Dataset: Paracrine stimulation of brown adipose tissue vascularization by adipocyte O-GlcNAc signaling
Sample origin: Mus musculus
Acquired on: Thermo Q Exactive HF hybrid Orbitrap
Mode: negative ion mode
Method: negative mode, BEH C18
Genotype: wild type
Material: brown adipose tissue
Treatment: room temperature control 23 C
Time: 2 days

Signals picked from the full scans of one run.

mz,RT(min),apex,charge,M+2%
268.192,7.28,3.5e4,-,-
311.186,7.28,6.4e4,1,-
313.148,7.28,2.2e4,-,-
239.165,7.28,2.1e4,-,-
251.165,7.28,1.2e4,-,-
351.218,7.29,1.3e5,1,-
414.213,7.29,1.4e4,-,-
343.158,7.30,4.6e4,1,-
323.223,7.32,3.9e4,-,-
209.118,7.32,1.4e4,-,-
221.155,7.34,3.0e5,1,-
361.163,7.34,2.7e5,1,-
378.153,7.34,2.2e5,1,-
329.233,7.34,2.1e5,1,-
356.171,7.34,1.2e5,1,-
329.152,7.34,1.1e5,1,32
429.151,7.34,8.0e4,1,-
351.134,7.34,6.1e4,1,31
220.147,7.34,6.0e4,-,-
73.295,7.34,5.5e4,-,-
299.186,7.34,4.8e4,-,-
497.137,7.34,3.5e4,1,-
587.359,7.34,3.4e4,-,-
419.122,7.34,1.9e4,-,-
73.296,7.34,1.6e4,-,-
311.132,7.34,1.3e4,-,-
565.126,7.34,1.3e4,-,-
446.140,7.34,1.3e4,-,-
451.132,7.34,1.3e4,-,-
431.171,7.35,3.6e4,1,-
299.026,7.35,2.5e4,-,-
309.170,7.35,1.4e4,-,-
223.028,7.36,7.5e4,-,-
313.148,7.37,1.0e5,1,-
94.925,7.38,3.0e4,-,-
129.976,7.39,2.6e5,-,-
297.047,7.39,1.9e4,-,-
254.176,7.40,1.8e4,-,-
239.165,7.41,3.6e4,-,-
241.144,7.41,1.8e4,-,-
